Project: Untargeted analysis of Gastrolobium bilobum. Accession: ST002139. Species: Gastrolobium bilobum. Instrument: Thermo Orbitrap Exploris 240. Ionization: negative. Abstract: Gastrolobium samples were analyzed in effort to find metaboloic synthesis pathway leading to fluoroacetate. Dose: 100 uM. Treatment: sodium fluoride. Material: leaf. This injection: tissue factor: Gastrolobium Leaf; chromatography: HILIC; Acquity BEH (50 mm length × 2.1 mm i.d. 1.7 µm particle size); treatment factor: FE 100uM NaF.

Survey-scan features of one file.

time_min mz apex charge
1.19 112.9856 2.9e6 -
1.20 61.9884 7.5e6 -
1.20 190.0392 1.4e6 -
1.20 217.0580 1.3e6 -
1.20 61.9884 7.2e6 -
1.21 276.0361 3.8e6 1
1.21 258.0255 1.2e6 -
1.21 239.0784 8.0e5 -
1.22 61.9884 7.1e6 -
1.22 452.2139 1.7e6 1
1.22 99.0087 1.2e6 -
1.22 435.2237 1.2e6 1
1.22 91.0036 4.3e7 -
1.23 91.0036 4.1e7 -
1.24 112.9861 2.2e6 -
1.24 91.0036 4.3e7 -
1.25 214.8800 1.6e6 -
1.26 92.0070 1.0e6 -
1.26 187.8610 2.3e6 1
1.27 91.0036 4.3e7 -
1.27 386.1306 2.2e6 -
1.27 132.8679 8.3e5 -
1.28 117.0193 1.1e7 -
1.28 132.8678 1.0e6 -
1.28 292.0675 7.7e5 1
1.28 91.0036 4.4e7 1
1.29 309.0575 5.3e6 1
1.29 309.0464 4.5e6 1
1.29 364.0887 1.9e6 1
1.29 282.0386 7.3e5 -
1.29 216.9441 7.0e5 -
1.30 117.0193 2.2e7 1
1.31 297.0464 1.1e6 1
1.31 134.8652 9.8e5 -
1.31 103.0036 2.2e6 -
1.31 132.8679 1.2e6 -
1.31 92.0070 1.1e6 -
1.32 91.0036 4.5e7 -
1.32 103.0037 2.3e6 1
1.32 112.9856 2.2e6 -
1.32 160.8420 7.6e5 1
1.33 112.9856 2.2e6 -
1.33 151.0261 6.5e6 -
1.33 242.0154 1.3e6 1
1.33 189.0768 8.6e5 1
1.34 112.9856 2.3e6 -
1.34 92.0070 1.1e6 -
1.35 214.0218 4.0e6 -
1.35 151.0261 2.0e7 -
1.36 303.0596 2.0e6 1
1.36 152.0295 1.3e6 1
1.36 91.0036 4.5e7 -
1.36 296.9564 1.3e6 1
1.37 265.0191 9.9e5 -
1.37 279.0358 8.5e5 1
1.37 87.0087 1.1e6 1
1.39 157.0367 2.2e7 1
1.39 92.0069 1.0e6 -
1.39 315.0808 2.6e6 1
1.40 193.0134 1.5e6 -
1.40 220.0324 2.1e6 1
1.40 190.9285 1.8e6 -
1.40 112.9856 2.6e6 -
1.41 91.0036 4.5e7 -
1.41 461.1665 1.4e6 1
1.42 478.1566 9.2e5 1
1.42 92.0070 9.7e5 -
1.42 61.9884 3.7e6 -
1.43 187.8610 2.9e6 1
1.43 314.1094 7.8e5 -
1.43 214.8800 7.2e5 -
1.43 164.8361 7.0e5 -
1.43 91.0036 4.6e7 -
1.43 160.8420 2.2e6 1
1.44 132.8679 1.6e6 -
1.45 226.9964 2.4e6 1
1.45 686.1573 1.3e6 1
1.46 372.1148 1.1e6 1
1.47 91.0036 4.6e7 1
1.47 91.0036 4.6e7 -
1.48 623.1616 6.0e6 1
1.49 132.8679 1.3e6 -
1.49 77.0044 1.7e6 1
1.50 387.1662 1.2e6 1
1.51 132.8679 2.3e6 -
1.51 91.0037 4.7e7 1
1.52 112.9856 3.2e6 -
1.52 94.9808 1.3e6 -
1.53 61.9884 3.5e6 -
1.53 112.9856 3.4e6 -
1.54 136.8630 8.4e5 -
1.55 91.0036 4.8e7 1
1.55 160.8420 3.8e6 1
1.55 187.8610 2.6e6 -
1.55 189.8581 1.7e6 1
1.55 164.8361 1.4e6 -
1.55 61.9884 3.2e6 -
1.56 91.0036 4.7e7 -
1.56 112.9856 3.3e6 -
1.56 61.9884 3.1e6 -
1.57 129.0193 7.2e5 1
1.57 191.0197 2.6e6 1
1.57 272.0903 8.0e6 1
1.57 271.1063 2.1e6 1
1.57 335.0861 2.0e6 1
1.57 267.0735 1.6e6 1
1.57 308.0671 1.3e6 1
1.57 545.1877 7.1e5 1
1.58 334.1020 3.3e6 1
1.58 307.0830 2.5e6 1
1.58 91.0036 4.9e7 -
1.58 231.9316 2.1e7 -
1.58 232.9314 2.2e6 1
1.58 229.9372 1.1e6 -
1.58 187.9418 2.3e6 -
1.59 112.9856 3.3e6 -
1.60 112.9856 3.6e6 -
1.60 132.8679 2.6e6 -
1.60 331.0672 5.2e6 1
1.61 91.0036 5.0e7 -
1.61 61.9884 3.4e6 -
1.61 134.8652 2.1e6 -
1.61 215.0328 9.6e5 1
1.61 136.8630 9.3e5 -
1.62 92.0071 1.1e6 -
1.62 250.0721 1.1e6 1
1.62 187.0379 9.5e5 1
1.62 112.9856 3.7e6 1
1.62 330.0468 1.4e6 -
1.62 162.9824 9.8e5 -
1.63 112.9856 4.0e6 1
1.63 273.0747 1.1e6 1
1.64 187.8610 3.4e6 1
1.64 169.8340 1.3e6 -
1.64 167.8367 9.6e5 -
1.64 182.9886 6.4e6 -
1.64 297.8693 2.3e6 1
1.64 261.8925 1.9e6 -
1.64 263.8894 1.2e6 -
1.64 92.0070 1.2e6 -
1.64 265.8510 9.9e5 -
1.64 301.8631 7.0e5 -
1.65 91.0037 5.4e7 -
1.65 441.6813 2.1e6 -
1.65 439.6844 1.9e6 -
1.65 179.8405 1.8e6 -
1.65 215.8685 1.3e6 -
1.65 443.6784 1.2e6 -
1.65 437.6877 9.7e5 -
1.65 203.8444 8.5e5 -
1.65 217.8656 7.3e5 -
1.65 163.8469 7.1e5 -
1.65 205.8397 1.2e7 -
1.65 207.8368 1.1e7 1
1.65 181.8375 1.8e6 -
1.65 80.9748 1.2e6 -
1.65 92.9280 7.2e5 -
1.66 197.8080 2.7e8 1
1.66 195.8110 2.2e8 1
1.66 201.8021 2.7e7 1
1.66 193.8156 1.2e7 -
1.66 199.7928 8.5e5 -
1.66 172.8425 7.2e6 -
1.66 198.8084 5.9e6 1
1.66 80.9748 4.1e6 -
1.66 175.8397 1.0e6 -
1.66 173.8427 8.3e5 -
1.66 202.0788 9.1e6 1
1.66 253.8269 5.1e6 -
1.66 255.8223 7.8e7 -
1.66 257.8192 7.4e7 -
1.66 160.8421 2.9e7 1
1.66 259.8162 2.6e7 -
1.66 164.8361 1.0e7 1
1.66 155.8657 7.6e6 -
1.66 256.8220 5.5e6 -
1.66 219.8455 3.0e6 -
1.66 157.8628 1.5e6 -
1.66 134.8947 1.3e6 -
1.66 285.8142 1.1e6 -
1.66 213.8798 1.0e6 -
1.66 156.8658 7.9e5 -
1.67 153.8686 1.1e7 -
1.67 158.8468 1.9e6 -
1.67 82.9719 1.9e6 -
1.67 221.8425 1.8e6 -
1.67 283.8171 8.4e5 -
1.67 260.8160 2.0e6 -
1.67 232.8537 1.5e6 -
1.67 154.8688 1.2e6 -
1.67 234.8509 1.0e6 -
1.67 132.8678 7.6e5 -
1.67 258.8190 5.7e6 -
1.67 261.8131 3.5e6 -
1.67 174.8396 7.8e6 -
1.67 203.7992 2.2e6 -
1.67 176.8367 2.2e6 -
1.68 108.9020 1.1e6 -
1.70 128.9595 3.6e7 1
1.70 296.8823 3.5e6 1
1.70 380.8437 1.7e6 1
1.70 212.9209 1.7e6 1
1.70 464.8050 7.9e5 1
1.70 92.0070 9.1e5 -
1.71 91.0036 4.6e7 1
1.72 378.2035 1.5e6 1
1.73 91.0036 4.8e7 -
1.73 112.9856 3.5e6 -
1.74 216.0877 1.4e6 1
1.74 61.9884 9.5e5 -
1.74 233.0779 8.2e5 1
1.75 91.0036 4.9e7 -
1.76 61.9885 8.7e5 -
1.78 92.0070 1.2e6 -
1.78 282.0844 1.1e6 1
1.78 287.1012 8.7e5 1
1.80 61.9884 2.0e6 -
1.80 132.8679 2.1e6 -
1.81 256.0594 2.1e6 1
1.81 266.0882 1.5e6 1
1.81 283.0783 9.3e5 1
1.81 132.8679 1.9e6 -
1.81 92.0070 1.2e6 -
1.82 112.9856 6.4e6 -
1.82 413.1090 5.3e6 1
1.82 91.0036 5.0e7 -
1.82 288.0852 3.0e6 1
1.82 283.0685 1.2e6 1
1.82 356.0728 8.2e5 1
1.83 189.0405 7.1e6 1
1.83 231.9317 5.0e6 -
1.83 61.9884 2.4e6 -
1.83 112.9856 6.6e6 -
1.83 92.0070 1.2e6 -
1.83 61.9884 2.1e6 -
1.83 155.0099 1.5e6 1
1.83 345.0828 1.0e6 1
1.84 299.0884 1.3e6 1
1.84 313.1141 2.8e6 1
1.84 342.1054 1.4e6 1
1.84 303.0853 8.4e5 1
1.84 91.0036 5.1e7 1
1.84 132.8679 2.1e6 -
1.84 89.0244 7.5e5 -
1.85 112.9856 6.9e6 -
1.85 89.0244 7.3e5 -
1.86 136.8630 7.8e5 -
1.86 91.0036 5.0e7 -
1.86 315.0723 9.4e5 1
1.86 132.8679 2.2e6 -
1.86 134.8653 2.0e6 -
1.87 89.0244 7.7e5 -
1.88 112.9856 7.5e6 -
1.88 92.0070 1.2e6 -
1.88 293.0491 7.4e5 1
1.88 91.0036 5.0e7 -
1.89 215.0328 2.0e6 1
1.89 190.9285 7.6e5 -
1.89 162.9824 2.0e6 -
1.89 179.0561 5.0e6 -
1.89 61.9884 3.1e6 -
1.89 225.0616 2.0e6 1
1.90 229.0484 1.9e6 1
1.90 239.0773 1.4e7 1
1.90 89.0244 2.1e6 1
1.90 299.0774 8.2e5 1
1.90 266.0882 1.1e6 1
1.91 248.9605 2.2e6 1
1.91 180.9730 1.1e6 -
1.91 316.9479 2.1e6 1
1.91 452.9228 1.3e6 1
1.91 92.0070 1.1e6 -
1.92 384.9354 1.5e6 1
1.92 520.9101 8.9e5 1
1.92 112.9856 1.7e7 1
1.94 179.0561 2.2e6 1
1.94 225.0616 1.5e6 1
1.94 207.0510 1.0e6 1
1.94 181.0718 9.2e5 1
1.94 209.0667 8.6e5 1
1.94 89.0244 1.0e6 -
1.95 91.0036 4.8e7 -
1.95 239.0772 6.0e6 1
1.95 193.0717 7.7e5 1
1.96 91.0036 4.9e7 -
1.97 134.8652 9.0e5 -
1.97 132.8679 1.2e6 -
1.99 231.9316 5.7e6 -
1.99 149.0455 1.7e6 1
1.99 179.0561 1.3e6 1
1.99 163.0612 8.0e5 1
1.99 61.9884 1.2e6 -
2.00 92.0070 1.1e6 -
2.01 132.8679 1.1e6 -
2.02 243.0180 1.7e6 1
2.02 311.0055 1.1e6 1
2.02 329.1090 1.6e6 1
2.02 149.0455 1.0e6 -
2.03 118.0510 7.2e5 -
2.05 91.0036 4.7e7 -
2.06 259.0435 1.1e6 1
2.06 276.0337 1.1e6 1
2.06 192.0594 9.7e5 1
2.07 377.0857 7.7e5 1
2.08 387.1145 1.5e7 1
2.08 404.1046 4.2e6 1
2.08 533.1723 4.1e6 1
2.08 455.1019 3.0e6 1
2.08 341.1089 1.7e6 1
2.08 390.1244 9.5e5 -
2.09 91.0036 4.7e7 -
2.09 401.1301 7.5e5 1
2.09 112.9856 3.8e6 -
2.09 132.8679 7.1e5 -
2.10 276.0337 1.1e6 1
2.10 259.0435 1.0e6 1
2.10 61.9884 9.0e5 -
2.10 505.1775 7.5e5 1
2.11 145.0619 1.8e6 1
2.12 61.9884 7.4e5 -
2.13 383.1196 5.0e6 1
2.13 245.0337 4.1e6 1
2.13 331.9843 7.8e5 1
2.13 91.0036 4.9e7 -
2.13 254.0518 9.7e5 1
2.13 305.0490 7.5e5 1
2.13 231.9316 2.5e7 -
2.13 232.9314 2.8e6 1
2.13 187.9419 2.6e6 -
2.13 229.9372 1.3e6 1
2.13 367.1107 3.1e6 1
2.13 337.0778 3.0e6 1
2.14 351.1019 1.0e7 1
2.14 373.0838 9.1e5 1
2.14 175.0473 8.7e6 1
2.14 132.0415 3.4e6 1
2.14 191.0198 2.7e6 1
2.14 131.0462 1.2e7 1
2.14 133.0143 3.2e6 1
2.14 209.0667 2.5e6 1
2.14 329.0828 8.8e5 1
2.14 147.0299 7.8e5 1
2.14 375.0521 1.7e6 1
2.14 263.0998 1.6e6 1
2.15 285.0817 2.0e6 1
2.15 323.1097 1.1e6 1
2.15 91.0036 4.9e7 1
2.15 271.9743 1.0e6 1
2.15 199.0336 8.0e5 -
2.17 61.9884 1.0e6 -
2.17 146.0459 3.9e6 1
2.17 112.9856 3.2e6 -
2.17 165.0405 2.8e6 -
2.17 179.0561 1.7e6 1
2.17 299.9192 7.1e5 1
2.18 191.0561 3.8e7 1
2.18 225.0616 8.8e6 1
2.18 371.1196 4.4e6 1
2.18 112.9856 3.6e6 -
2.18 215.0328 2.1e6 1
2.18 242.0518 1.0e6 1
2.18 293.0490 8.5e5 1
2.18 149.0455 7.1e5 1
2.18 91.0036 4.7e7 -
2.20 92.0070 1.1e6 -
2.21 91.0036 4.5e7 -
2.22 262.0569 4.4e6 1
2.23 317.0549 8.4e5 1
2.23 243.0180 7.7e5 -
2.23 91.0036 4.6e7 -
2.24 276.0337 1.4e6 1
2.24 112.9856 3.7e6 -
2.25 267.0722 1.5e6 1
2.25 92.0070 1.1e6 -
2.26 132.8679 9.2e5 -
2.26 112.9856 3.8e6 -
2.27 61.9884 1.7e6 -
2.28 91.0036 4.6e7 -
2.28 254.0518 1.1e6 -
2.28 132.8679 1.0e6 -
2.28 383.1196 9.4e5 1
2.28 133.0143 1.1e6 -
2.28 96.9696 1.4e6 -
2.29 289.0331 2.0e6 1
2.29 191.0198 1.4e6 1
2.29 194.9465 1.2e6 -
2.29 168.9812 1.0e6 1
2.29 229.9372 9.8e5 -
2.29 231.9316 1.9e7 -
2.29 187.9418 2.1e6 -
2.29 132.8679 1.2e6 -
2.29 232.9315 2.0e6 1
2.29 245.9843 1.0e6 1
2.30 92.0070 1.1e6 -
2.30 134.8652 9.0e5 -
2.31 132.8679 1.2e6 -
2.32 61.9884 2.2e6 -
2.33 91.0036 4.5e7 1
2.33 112.9856 3.9e6 -
2.33 132.8679 9.2e5 -
